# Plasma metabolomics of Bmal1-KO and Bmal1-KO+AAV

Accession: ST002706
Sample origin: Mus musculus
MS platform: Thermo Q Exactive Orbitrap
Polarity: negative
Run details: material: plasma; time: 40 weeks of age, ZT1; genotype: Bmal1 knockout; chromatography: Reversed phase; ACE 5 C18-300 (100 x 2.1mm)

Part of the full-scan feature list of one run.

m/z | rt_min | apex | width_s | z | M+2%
147.066 | 6.61 | 2.2e5 | 3 | 1 | -
351.055 | 6.62 | 5.9e5 | 2 | 1 | -
205.071 | 6.63 | 1.6e5 | 2 | 1 | -
156.066 | 6.63 | 1.0e5 | 3 | 1 | -
169.062 | 6.65 | 2.9e5 | 4 | 1 | -
303.083 | 6.65 | 7.8e5 | 3 | 1 | 3
213.051 | 6.65 | 3.3e5 | 4 | 1 | -
293.054 | 6.65 | 2.1e5 | 3 | 1 | 32
371.070 | 6.65 | 2.1e5 | 3 | 1 | -
347.111 | 6.65 | 1.5e5 | 3 | 1 | -
264.000 | 6.66 | 2.8e5 | 3 | 1 | 10
287.034 | 6.67 | 2.9e5 | 3 | 1 | 4
311.122 | 6.67 | 2.0e5 | 2 | 1 | -
301.056 | 6.68 | 5.8e5 | 2 | 1 | 2
281.114 | 6.69 | 1.4e5 | 3 | 1 | -
355.075 | 6.69 | 5.2e5 | 3 | 1 | -
336.072 | 6.69 | 3.3e5 | 2 | 1 | -
125.035 | 6.69 | 2.1e5 | 6 | 1 | -
161.082 | 6.69 | 1.1e5 | 3 | - | -
331.114 | 6.70 | 6.1e5 | 3 | 1 | 3
113.989 | 6.70 | 1.2e5 | 253 | - | -
460.193 | 6.70 | 6.0e5 | 2 | 1 | 4
214.072 | 6.70 | 3.1e5 | 2 | 1 | -
354.078 | 6.70 | 2.4e5 | 2 | - | -
437.214 | 6.70 | 2.0e5 | 2 | 1 | -
131.071 | 6.70 | 1.7e5 | 3 | 1 | -
276.062 | 6.70 | 1.6e5 | 2 | - | -
459.196 | 6.70 | 1.6e5 | 2 | - | -
254.080 | 6.70 | 1.3e5 | 2 | 1 | 31
149.024 | 6.71 | 5.5e5 | 4 | 1 | -
330.117 | 6.71 | 1.4e5 | 3 | - | -
138.056 | 6.72 | 2.2e5 | 3 | 1 | -
300.156 | 6.72 | 1.1e5 | 2 | 1 | -
141.030 | 6.72 | 1.0e5 | 77 | 1 | -
250.033 | 6.72 | 1.8e5 | 3 | 1 | -
266.070 | 6.72 | 1.0e5 | 3 | - | -
283.068 | 6.73 | 3.0e5 | 2 | 1 | -
143.035 | 6.73 | 2.2e5 | 4 | 1 | -
298.104 | 6.73 | 1.9e5 | 4 | 1 | -
219.077 | 6.74 | 3.4e5 | 3 | 1 | -
222.096 | 6.74 | 2.3e5 | 3 | 1 | -
350.055 | 6.75 | 1.2e5 | 3 | - | -
265.083 | 6.75 | 1.8e5 | 2 | 1 | -
281.089 | 6.76 | 3.1e5 | 2 | 1 | -
296.100 | 6.76 | 4.5e5 | 4 | 1 | -
342.083 | 6.77 | 9.1e5 | 3 | 1 | 3
176.986 | 6.77 | 1.2e5 | 4 | - | -
294.084 | 6.77 | 6.1e5 | 2 | 1 | -
248.079 | 6.77 | 3.4e5 | 3 | 1 | -
338.088 | 6.78 | 4.3e5 | 3 | 1 | 2
284.055 | 6.78 | 1.6e5 | 2 | 1 | 32
134.047 | 6.78 | 1.3e5 | 3 | - | -
263.023 | 6.79 | 1.3e5 | 2 | 1 | -
327.094 | 6.80 | 2.7e5 | 2 | 1 | -
365.135 | 6.80 | 2.3e5 | 3 | 1 | 3
225.088 | 6.81 | 6.3e5 | 3 | 1 | 1
149.028 | 6.81 | 6.2e5 | 3 | 1 | 4
238.087 | 6.83 | 1.2e5 | 3 | 1 | -
215.140 | 6.83 | 1.0e5 | 2 | - | -
226.070 | 6.84 | 1.2e5 | 3 | 1 | -
324.093 | 6.85 | 2.8e5 | 3 | 1 | -
207.087 | 6.85 | 1.8e5 | 2 | 1 | -
178.978 | 6.86 | 3.5e5 | 86 | - | -
263.023 | 6.86 | 2.5e5 | 3 | 1 | 5
207.931 | 6.86 | 1.8e5 | 8 | - | -
216.087 | 6.86 | 1.9e5 | 3 | 1 | -
79.956 | 6.86 | 1.0e5 | 2 | - | -
109.029 | 6.87 | 4.2e5 | 6 | 1 | -
256.973 | 6.87 | 3.7e5 | 4 | 1 | 4
144.066 | 6.87 | 2.4e5 | 3 | 1 | -
278.955 | 6.87 | 1.7e5 | 4 | - | -
146.938 | 6.88 | 2.9e5 | 56 | - | -
254.114 | 6.88 | 6.6e5 | 4 | 1 | -
235.072 | 6.89 | 1.0e5 | 3 | - | -
267.098 | 6.90 | 1.8e5 | 3 | 1 | -
323.037 | 6.90 | 1.6e5 | 3 | 1 | 7
284.088 | 6.90 | 5.9e5 | 2 | 1 | 2
227.997 | 6.91 | 4.0e5 | 2 | 1 | 5
90.027 | 6.91 | 1.1e5 | 2 | - | -
377.108 | 6.91 | 1.0e5 | 2 | 1 | -
180.038 | 6.92 | 1.9e5 | 12 | - | -
233.012 | 6.92 | 1.5e5 | 3 | 1 | 9
201.033 | 6.92 | 1.0e5 | 3 | - | -
292.086 | 6.93 | 9.9e4 | 2 | 1 | -
131.071 | 6.93 | 4.8e5 | 3 | 1 | -
107.050 | 6.94 | 1.9e5 | 12 | - | -
386.120 | 6.94 | 1.2e5 | 2 | 1 | -
247.022 | 6.94 | 1.9e5 | 16 | - | -
261.007 | 6.95 | 2.2e5 | 3 | 1 | -
346.107 | 6.96 | 2.9e5 | 2 | 1 | 4
216.030 | 6.96 | 1.2e5 | 3 | - | -
220.022 | 6.96 | 1.5e5 | 3 | - | -
259.013 | 6.96 | 1.1e5 | 5 | - | -
265.030 | 6.96 | 2.3e5 | 5 | 1 | -
187.014 | 6.96 | 1.9e5 | 5 | 1 | -
108.045 | 6.96 | 1.7e5 | 3 | 1 | -
281.100 | 6.97 | 2.2e5 | 3 | 1 | -
295.139 | 6.97 | 2.8e5 | 2 | 1 | -
219.077 | 6.97 | 2.6e5 | 3 | 1 | -
213.004 | 6.97 | 2.0e5 | 3 | 1 | -
222.096 | 6.97 | 2.0e5 | 3 | 1 | -
241.069 | 6.98 | 1.4e5 | 5 | 1 | -
193.061 | 6.99 | 4.2e5 | 3 | 1 | -
249.063 | 6.99 | 3.8e5 | 2 | 1 | -
309.119 | 7.00 | 1.1e5 | 3 | 1 | -
278.070 | 7.01 | 1.2e5 | 3 | 1 | -
96.969 | 7.01 | 1.1e5 | 18 | - | -
188.093 | 7.02 | 5.2e5 | 3 | 1 | -
345.082 | 7.02 | 1.2e5 | 3 | 1 | -
150.983 | 7.03 | 1.1e5 | 85 | - | -
131.071 | 7.05 | 4.7e5 | 3 | 1 | -
189.077 | 7.08 | 2.3e5 | 3 | 1 | -
244.026 | 7.09 | 1.8e5 | 4 | 1 | 4
331.091 | 7.09 | 1.5e5 | 2 | 1 | -
366.079 | 7.09 | 1.5e5 | 2 | 1 | 12
271.093 | 7.09 | 1.3e5 | 2 | 1 | 8
357.178 | 7.09 | 3.0e5 | 3 | 1 | 3
102.956 | 7.09 | 2.1e5 | 161 | - | -
249.007 | 7.10 | 1.1e5 | 3 | 1 | -
393.036 | 7.11 | 3.5e5 | 3 | 1 | 13
303.072 | 7.11 | 2.6e5 | 3 | 1 | 4
271.130 | 7.12 | 1.2e5 | 2 | 1 | -
99.045 | 7.12 | 1.0e5 | 3 | - | -
224.054 | 7.14 | 4.9e5 | 3 | - | -
216.041 | 7.15 | 1.7e5 | 3 | - | -
294.057 | 7.15 | 2.0e5 | 3 | 1 | -
270.095 | 7.15 | 1.4e5 | 3 | - | -
339.153 | 7.15 | 1.3e5 | 2 | 1 | -
173.039 | 7.17 | 6.8e5 | 3 | 1 | 5
306.998 | 7.17 | 2.4e5 | 3 | 1 | 4
435.064 | 7.17 | 1.1e5 | 2 | 1 | -
215.033 | 7.17 | 1.0e5 | 17 | - | -
295.129 | 7.18 | 4.2e5 | 3 | 1 | 2
229.976 | 7.18 | 2.5e5 | 2 | 1 | -
167.032 | 7.18 | 3.1e5 | 2 | 1 | -
233.103 | 7.19 | 2.3e5 | 2 | 1 | -
213.038 | 7.19 | 9.9e4 | 2 | - | -
279.995 | 7.19 | 6.2e5 | 3 | 1 | 8
186.023 | 7.19 | 1.2e5 | 4 | - | -
174.023 | 7.20 | 1.5e5 | 3 | 1 | 5
382.100 | 7.20 | 1.3e5 | 2 | 1 | -
308.081 | 7.21 | 2.6e5 | 3 | 1 | 5
323.134 | 7.21 | 3.4e5 | 2 | 1 | 3
401.108 | 7.22 | 2.8e5 | 3 | 1 | 4
231.087 | 7.22 | 2.0e5 | 3 | 1 | -
248.960 | 7.23 | 1.9e5 | 54 | 1 | -
327.083 | 7.23 | 1.1e5 | 2 | 1 | -
184.061 | 7.25 | 1.7e5 | 3 | 1 | -
226.070 | 7.25 | 1.6e5 | 3 | 1 | -
227.103 | 7.25 | 1.4e5 | 3 | 1 | -
285.055 | 7.25 | 1.0e5 | 3 | 1 | -
274.093 | 7.25 | 3.1e5 | 2 | 1 | -
282.989 | 7.26 | 1.4e5 | 3 | 1 | -
278.070 | 7.26 | 1.3e5 | 2 | - | -
233.012 | 7.27 | 4.1e5 | 3 | 1 | -
232.976 | 7.28 | 2.0e5 | 3 | - | -
313.092 | 7.28 | 1.0e5 | 2 | 1 | -
88.987 | 7.29 | 3.9e5 | 3 | - | -
308.117 | 7.29 | 1.4e5 | 2 | 1 | -
281.111 | 7.29 | 1.1e5 | 2 | - | -
259.129 | 7.30 | 8.9e5 | 2 | 1 | 2
242.973 | 7.30 | 1.1e5 | 4 | - | -
370.968 | 7.30 | 3.8e5 | 3 | 1 | -
302.949 | 7.30 | 2.6e5 | 4 | - | -
229.155 | 7.30 | 1.7e5 | 2 | - | -
249.097 | 7.30 | 1.1e5 | 2 | - | -
79.956 | 7.31 | 4.6e5 | 4 | - | -
162.839 | 7.31 | 3.3e5 | 1 | - | -
160.842 | 7.31 | 3.3e5 | 1 | - | -
252.948 | 7.31 | 2.7e5 | 3 | - | -
436.959 | 7.31 | 1.0e5 | 3 | - | -
392.047 | 7.31 | 6.0e5 | 3 | 1 | 8
346.989 | 7.31 | 2.3e5 | 3 | 1 | -
164.836 | 7.31 | 1.2e5 | 1 | - | -
173.227 | 7.31 | 1.1e5 | 3 | - | -
253.119 | 7.31 | 5.3e5 | 2 | 1 | -
220.064 | 7.31 | 2.6e5 | 3 | 1 | -
379.064 | 7.31 | 1.6e5 | 3 | 1 | -
175.097 | 7.32 | 4.3e5 | 2 | 1 | -
172.753 | 7.32 | 1.4e5 | 3 | - | -
531.080 | 7.32 | 1.2e5 | 2 | 1 | -
94.037 | 7.32 | 1.0e5 | 1 | - | -
241.982 | 7.32 | 2.0e5 | 4 | - | -
252.037 | 7.32 | 1.7e5 | 3 | - | -
224.054 | 7.32 | 1.3e5 | 3 | - | -
384.946 | 7.32 | 1.7e5 | 4 | 1 | -
251.113 | 7.32 | 1.6e5 | 2 | - | -
90.027 | 7.32 | 1.4e5 | 32 | - | -
286.971 | 7.32 | 1.0e5 | 4 | - | -
230.949 | 7.33 | 3.1e5 | 5 | - | -
232.946 | 7.33 | 1.0e5 | 6 | - | -
257.969 | 7.33 | 1.2e5 | 9 | - | -
308.966 | 7.33 | 5.4e5 | 6 | 1 | 5
88.988 | 7.33 | 3.9e5 | 7 | - | -
285.005 | 7.34 | 1.9e5 | 8 | - | -
194.045 | 7.35 | 5.8e5 | 2 | 1 | -
329.030 | 7.35 | 1.2e5 | 2 | 1 | 17
190.928 | 7.37 | 3.3e5 | 76 | - | -
189.077 | 7.38 | 3.2e5 | 2 | 1 | -
219.087 | 7.38 | 2.1e5 | 2 | 1 | -
277.119 | 7.39 | 9.1e5 | 3 | 1 | 2
216.981 | 7.39 | 4.6e5 | 3 | 1 | 2
157.050 | 7.39 | 1.7e5 | 3 | 1 | -
246.080 | 7.39 | 1.2e5 | 3 | 1 | -
345.106 | 7.39 | 1.1e5 | 3 | 1 | -
313.056 | 7.39 | 4.6e5 | 3 | 1 | -
158.978 | 7.41 | 3.9e5 | 84 | - | -
227.997 | 7.43 | 8.6e5 | 3 | 1 | 4
258.041 | 7.43 | 4.2e5 | 3 | 1 | 4
346.054 | 7.43 | 1.2e5 | 2 | 1 | -
221.057 | 7.43 | 1.0e5 | 2 | 1 | -
324.072 | 7.44 | 9.2e5 | 2 | 1 | 2
242.013 | 7.44 | 9.1e5 | 2 | 1 | 5
153.019 | 7.45 | 8.5e5 | 3 | 1 | -
253.083 | 7.45 | 8.1e5 | 2 | 1 | -
297.072 | 7.45 | 2.4e5 | 2 | 1 | -
230.996 | 7.45 | 1.5e5 | 3 | - | -
319.054 | 7.45 | 1.2e5 | 2 | 1 | 11
239.997 | 7.46 | 7.9e5 | 2 | 1 | 4
259.075 | 7.46 | 1.3e5 | 2 | 1 | -
294.057 | 7.46 | 1.8e5 | 3 | 1 | -
216.041 | 7.46 | 1.4e5 | 3 | 1 | 32
272.060 | 7.46 | 1.0e5 | 2 | 1 | -
143.035 | 7.48 | 2.2e5 | 4 | 1 | -
99.045 | 7.48 | 5.6e5 | 2 | 1 | -
311.074 | 7.48 | 1.5e5 | 2 | 1 | -
167.032 | 7.48 | 1.1e5 | 3 | - | -
331.060 | 7.49 | 3.1e5 | 2 | 1 | 7
249.007 | 7.49 | 2.1e5 | 3 | 1 | -
319.091 | 7.49 | 1.6e5 | 2 | 1 | -
246.991 | 7.50 | 8.0e5 | 4 | 1 | 4
281.111 | 7.50 | 6.9e5 | 2 | 1 | 2
128.035 | 7.50 | 1.9e5 | 2 | - | -
349.099 | 7.50 | 1.0e5 | 2 | 1 | -
336.072 | 7.51 | 6.3e5 | 2 | 1 | 3
228.087 | 7.51 | 5.6e5 | 2 | 1 | -
176.002 | 7.51 | 3.6e5 | 3 | 1 | 5
261.007 | 7.51 | 3.6e5 | 3 | 1 | 4
276.054 | 7.52 | 1.9e5 | 2 | 1 | -
143.071 | 7.52 | 1.0e5 | 3 | 1 | -
187.061 | 7.52 | 1.7e5 | 3 | 1 | -
88.988 | 7.53 | 2.6e5 | 12 | - | -
148.044 | 7.53 | 1.7e5 | 2 | - | -
217.017 | 7.53 | 1.3e5 | 3 | 1 | 8
335.134 | 7.53 | 1.3e5 | 3 | 1 | -
204.981 | 7.54 | 1.8e5 | 2 | 1 | -
260.150 | 7.54 | 1.6e5 | 2 | 1 | -
157.012 | 7.55 | 4.3e5 | 17 | 1 | -
346.054 | 7.55 | 1.5e5 | 2 | 1 | -
201.038 | 7.55 | 1.2e5 | 4 | - | -
278.106 | 7.55 | 1.1e5 | 2 | - | -
87.045 | 7.56 | 2.8e5 | 2 | 1 | -
188.093 | 7.56 | 2.0e5 | 2 | 1 | -
144.103 | 7.56 | 1.9e5 | 2 | 1 | -
155.034 | 7.56 | 1.7e5 | 3 | - | -
276.145 | 7.56 | 1.6e5 | 2 | 1 | -
344.132 | 7.56 | 1.4e5 | 2 | 1 | -
232.155 | 7.56 | 1.3e5 | 2 | - | -
108.045 | 7.56 | 1.5e5 | 3 | 1 | -
241.069 | 7.57 | 2.8e5 | 4 | 1 | -
470.189 | 7.57 | 1.7e5 | 2 | 1 | -
180.030 | 7.57 | 1.7e5 | 3 | 1 | -
287.150 | 7.57 | 1.2e5 | 3 | 1 | -
281.100 | 7.57 | 2.6e5 | 3 | 1 | -
241.026 | 7.57 | 2.0e5 | 3 | 1 | -
90.027 | 7.57 | 1.2e5 | 8 | - | -
365.135 | 7.58 | 3.5e5 | 3 | 1 | 4
274.039 | 7.58 | 2.0e5 | 3 | 1 | -
368.154 | 7.58 | 1.7e5 | 3 | 1 | -
308.077 | 7.58 | 2.9e5 | 3 | 1 | -
265.030 | 7.58 | 2.4e5 | 5 | - | -
259.013 | 7.58 | 1.0e5 | 6 | - | -
187.014 | 7.58 | 1.8e5 | 5 | 1 | 33
189.077 | 7.59 | 2.7e5 | 3 | 1 | -
214.033 | 7.59 | 1.2e5 | 4 | - | -
309.010 | 7.60 | 1.9e5 | 2 | 1 | -
175.061 | 7.60 | 1.5e5 | 3 | 1 | -
299.070 | 7.61 | 2.7e5 | 2 | 1 | 5
320.966 | 7.61 | 2.2e5 | 3 | 1 | 5
305.033 | 7.61 | 2.0e5 | 3 | 1 | -
234.974 | 7.61 | 1.6e5 | 3 | 1 | 12
258.007 | 7.61 | 2.1e5 | 2 | - | -
239.997 | 7.61 | 1.0e5 | 3 | 1 | -
295.139 | 7.62 | 1.3e5 | 2 | 1 | -
273.095 | 7.62 | 1.1e5 | 2 | 1 | -
409.080 | 7.64 | 1.6e5 | 3 | 1 | -
293.064 | 7.64 | 2.4e5 | 3 | 1 | -
204.030 | 7.64 | 3.4e5 | 3 | 1 | -
190.054 | 7.64 | 2.8e5 | 3 | 1 | 5
179.046 | 7.64 | 1.3e5 | 2 | 1 | -
317.025 | 7.65 | 5.2e5 | 3 | 1 | 1
173.082 | 7.65 | 1.6e5 | 4 | 1 | -
311.008 | 7.65 | 1.4e5 | 2 | 1 | -
229.155 | 7.65 | 1.3e5 | 2 | 1 | -
239.009 | 7.65 | 3.4e5 | 3 | 1 | 34
163.040 | 7.65 | 3.0e5 | 2 | 1 | -
135.045 | 7.65 | 2.3e5 | 2 | - | -
363.108 | 7.65 | 1.6e5 | 2 | 1 | -
355.079 | 7.65 | 1.4e5 | 2 | 1 | 10
361.114 | 7.65 | 1.4e5 | 3 | 1 | -
293.078 | 7.66 | 3.1e5 | 2 | 1 | -
266.028 | 7.66 | 2.7e5 | 2 | 1 | -
293.124 | 7.66 | 2.9e5 | 2 | 1 | -
230.103 | 7.66 | 1.1e5 | 2 | 1 | -
350.976 | 7.66 | 1.5e5 | 3 | 1 | -
219.027 | 7.66 | 1.1e5 | 4 | 1 | -
189.077 | 7.67 | 1.5e5 | 2 | 1 | -
227.103 | 7.67 | 1.2e5 | 3 | 1 | 12
246.991 | 7.68 | 5.8e5 | 3 | 1 | -
123.045 | 7.68 | 2.2e5 | 2 | 1 | -
195.114 | 7.68 | 2.1e5 | 2 | 1 | -
189.113 | 7.68 | 1.9e5 | 2 | 1 | -
171.012 | 7.69 | 1.1e5 | 3 | - | -
180.973 | 7.71 | 3.1e5 | 27 | - | -
411.127 | 7.71 | 2.7e5 | 2 | 1 | -
248.960 | 7.71 | 2.2e5 | 25 | - | -
242.943 | 7.71 | 1.4e5 | 27 | - | -
220.065 | 7.71 | 2.3e5 | 3 | 1 | 6
291.099 | 7.72 | 1.7e5 | 2 | 1 | -
203.092 | 7.72 | 1.0e5 | 3 | 1 | -
249.007 | 7.73 | 1.2e5 | 3 | 1 | -
274.112 | 7.73 | 1.0e5 | 2 | - | -
193.062 | 7.73 | 5.3e5 | 3 | 1 | -
285.134 | 7.73 | 2.9e5 | 3 | 1 | -
252.978 | 7.73 | 2.0e5 | 3 | 1 | -
188.035 | 7.73 | 1.0e5 | 3 | 1 | -
243.972 | 7.75 | 4.1e5 | 3 | 1 | 10
144.045 | 7.75 | 1.0e5 | 3 | - | -
251.067 | 7.75 | 2.3e5 | 3 | 1 | -
172.098 | 7.75 | 1.7e5 | 2 | 1 | -
199.059 | 7.77 | 6.0e5 | 2 | 1 | -
215.997 | 7.77 | 5.7e5 | 3 | 1 | 4
131.995 | 7.77 | 2.7e5 | 4 | - | -
342.076 | 7.77 | 2.6e5 | 1 | 1 | -
152.035 | 7.77 | 2.5e5 | 3 | 1 | -
290.064 | 7.77 | 2.2e5 | 2 | - | -
307.984 | 7.77 | 1.8e5 | 2 | - | -
256.080 | 7.77 | 1.7e5 | 2 | - | -
258.043 | 7.77 | 1.6e5 | 2 | - | -
336.059 | 7.77 | 1.5e5 | 1 | 1 | -
172.991 | 7.77 | 9.1e5 | 4 | - | -
264.060 | 7.77 | 3.8e5 | 4 | 1 | 32
220.083 | 7.77 | 3.7e5 | 3 | 1 | -
234.080 | 7.77 | 3.3e5 | 2 | 1 | -
282.989 | 7.77 | 2.6e5 | 2 | - | -
227.103 | 7.77 | 1.2e5 | 3 | - | -
216.124 | 7.78 | 1.6e5 | 2 | - | -
175.097 | 7.78 | 1.4e5 | 2 | - | -
503.179 | 7.78 | 1.4e5 | 2 | 1 | -
275.092 | 7.78 | 7.2e5 | 4 | 1 | -
338.091 | 7.78 | 4.1e5 | 2 | 1 | -
291.018 | 7.78 | 1.7e5 | 2 | - | -
75.030 | 7.78 | 1.2e5 | 1 | - | -
186.077 | 7.78 | 1.2e5 | 2 | - | -
242.077 | 7.78 | 3.3e5 | 3 | - | -
306.101 | 7.78 | 2.9e5 | 2 | 1 | -
170.082 | 7.78 | 2.0e5 | 2 | - | -
451.166 | 7.78 | 1.7e5 | 3 | 1 | -
187.061 | 7.78 | 1.2e5 | 4 | - | -
412.198 | 7.79 | 7.9e5 | 2 | - | -
293.124 | 7.79 | 5.4e5 | 3 | 1 | -
272.059 | 7.79 | 3.3e5 | 2 | - | -
661.263 | 7.79 | 2.6e5 | 3 | 1 | -
88.988 | 7.79 | 2.3e5 | 10 | - | -
302.033 | 7.79 | 1.6e5 | 2 | - | -
187.097 | 7.79 | 1.6e5 | 4 | - | -
145.085 | 7.79 | 1.4e5 | 3 | - | -
206.408 | 7.79 | 1.2e5 | 1 | - | -
652.227 | 7.79 | 1.2e5 | 3 | 1 | -
386.164 | 7.79 | 1.1e5 | 2 | - | -
252.107 | 7.79 | 4.9e5 | 3 | 1 | -
214.108 | 7.79 | 3.4e5 | 2 | - | -
247.028 | 7.79 | 2.9e5 | 2 | - | -
405.145 | 7.79 | 2.2e5 | 2 | - | -
74.024 | 7.79 | 2.1e5 | 3 | - | -
212.002 | 7.79 | 1.7e5 | 2 | - | -
219.077 | 7.79 | 1.5e5 | 3 | - | -
262.127 | 7.79 | 1.2e5 | 2 | - | -
225.077 | 7.79 | 1.2e5 | 2 | - | -
244.075 | 7.79 | 1.2e5 | 3 | - | -
249.088 | 7.79 | 6.1e5 | 3 | 1 | -
448.147 | 7.79 | 3.8e5 | 3 | - | -
142.066 | 7.79 | 2.6e5 | 3 | - | -
228.088 | 7.79 | 2.2e5 | 3 | - | -
238.090 | 7.79 | 1.5e5 | 2 | - | -
287.149 | 7.79 | 1.3e5 | 3 | - | -
96.969 | 7.79 | 1.2e5 | 33 | - | -
239.059 | 7.80 | 4.1e5 | 3 | - | -
347.097 | 7.80 | 1.3e5 | 2 | - | -
162.111 | 7.80 | 1.3e5 | 2 | - | -
165.019 | 7.80 | 1.1e5 | 4 | - | -
116.928 | 7.80 | 1.1e5 | 4 | - | -
445.128 | 7.80 | 2.8e5 | 3 | 1 | -
159.092 | 7.80 | 2.4e5 | 2 | 1 | -
235.072 | 7.80 | 1.8e5 | 3 | - | -
494.144 | 7.80 | 1.3e5 | 3 | 1 | -
491.124 | 7.80 | 1.3e5 | 3 | - | -
201.077 | 7.80 | 1.2e5 | 4 | - | -
186.056 | 7.80 | 1.1e5 | 2 | - | -
246.992 | 7.80 | 1.0e5 | 4 | - | -
